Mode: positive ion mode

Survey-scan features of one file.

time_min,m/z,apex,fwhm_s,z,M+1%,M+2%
16.88,592.561,1.4e2,19,-,-,-
16.89,550.517,1.0e2,11,-,-,-
16.90,393.285,3.6e2,5,1,26,-
16.90,606.571,1.4e2,11,-,-,-
16.91,634.610,9.8e1,7,-,-,-
16.93,636.616,1.0e2,17,-,-,-
16.94,624.609,9.6e1,10,-,-,-
16.95,562.510,9.1e1,8,1,56,-
16.95,590.538,1.0e2,3,-,-,-
16.96,650.632,9.4e1,2,-,-,-
16.96,550.509,9.1e1,5,-,-,-
17.01,339.311,2.6e3,3,-,-,-
17.01,266.164,2.5e2,5,-,-,-
17.01,360.314,2.5e2,5,1,25,-
17.01,303.298,1.3e2,4,-,-,-
17.01,675.648,6.3e3,3,1,43,9
17.01,338.757,2.3e3,2,-,-,-
17.01,321.300,1.0e3,5,-,-,-
17.01,338.602,6.7e2,3,-,-,-
17.01,406.313,5.7e2,4,1,22,8
17.01,339.855,5.4e2,2,2,62,-
17.01,322.309,3.0e2,4,-,-,-
17.02,228.188,2.9e2,5,-,-,-
17.02,697.633,2.8e2,6,1,59,-
17.03,312.314,6.2e2,4,1,25,-
17.03,251.172,1.4e2,7,-,-,-
17.03,649.629,1.1e2,5,-,-,-
17.04,250.166,7.4e2,6,-,-,-
17.04,650.642,1.0e2,3,-,-,-
17.06,624.624,1.0e2,4,-,-,-
17.06,636.622,1.3e2,5,-,-,-
17.06,552.530,1.3e2,4,-,-,-
17.06,524.504,9.5e1,6,-,-,-
17.07,662.634,1.0e2,7,-,-,-
17.07,538.511,1.0e2,16,1,52,-
17.08,592.561,1.7e2,12,-,-,-
17.08,622.597,1.5e2,3,-,-,-
17.08,413.260,1.0e2,8,-,-,-
17.08,638.633,9.8e1,6,-,-,-
17.09,578.544,1.6e2,38,-,-,-
17.09,552.535,1.4e2,5,-,-,-
17.09,568.557,1.2e2,8,-,-,-
17.09,548.502,1.0e2,5,-,-,-
17.09,674.638,9.7e1,8,-,-,-
17.11,582.579,1.3e2,7,-,-,-
17.11,554.544,1.1e2,7,-,-,-
17.12,608.587,1.8e2,27,-,-,-
17.12,618.577,1.4e2,9,-,-,-
17.12,576.525,1.3e2,5,-,-,-
17.12,538.515,1.3e2,15,-,-,-
17.12,664.650,1.1e2,13,1,59,-
17.12,652.641,9.3e1,14,-,-,-
17.12,590.543,1.4e2,47,-,-,-
17.12,621.590,1.1e2,6,-,-,-
17.13,620.586,1.5e2,15,-,-,-
17.13,566.544,1.5e2,48,-,-,-
17.13,660.612,1.2e2,17,-,-,-
17.13,602.545,1.2e2,10,-,-,-
17.13,593.552,9.7e1,6,-,-,-
17.13,658.598,9.6e1,22,-,-,-
17.14,550.515,1.3e2,13,-,-,-
17.14,609.583,1.2e2,9,-,-,-
17.14,602.540,1.1e2,15,-,-,-
17.14,605.560,9.2e1,7,-,-,-
17.15,594.574,1.7e2,48,-,-,-
17.15,580.559,1.6e2,47,-,-,-
17.15,610.604,1.3e2,9,-,-,-
17.15,644.586,1.1e2,15,-,-,-
17.15,616.560,9.6e1,5,-,-,-
17.16,632.590,1.4e2,19,-,-,-
17.17,620.594,1.7e2,10,-,-,-
17.17,596.588,1.5e2,31,-,-,-
17.17,576.530,1.2e2,7,-,-,-
17.17,554.545,1.2e2,29,1,39,-
17.17,578.540,1.4e2,6,-,-,-
17.17,562.511,1.2e2,24,-,-,-
17.17,548.500,9.5e1,9,-,-,-
17.17,688.638,9.0e1,6,-,-,-
17.20,588.530,9.7e1,26,-,-,-
17.22,685.411,1.4e3,6,1,44,11
17.22,763.492,4.7e2,6,-,-,-
17.22,680.463,1.1e2,5,-,-,-
17.22,562.518,1.0e2,6,-,-,-
17.22,638.622,1.0e2,8,-,-,-
17.22,595.573,9.8e1,23,-,-,-
17.22,624.620,9.6e1,9,-,-,-
17.23,742.471,5.0e2,6,1,56,16
17.23,694.473,4.8e2,7,1,48,13
17.23,708.488,4.5e2,6,1,46,13
17.23,764.503,4.2e2,6,1,41,-
17.23,663.433,4.1e2,6,-,-,-
17.23,750.501,2.3e2,7,1,51,19
17.23,646.603,1.3e2,25,-,-,-
17.23,564.530,1.4e2,14,-,-,-
17.24,443.322,9.6e1,16,-,-,-
17.25,609.589,9.5e1,6,-,-,-
17.26,664.651,1.0e2,6,-,-,-
17.28,635.602,1.0e2,20,-,-,-
17.28,487.349,9.3e1,24,-,-,-
17.28,593.559,1.0e2,25,-,-,-
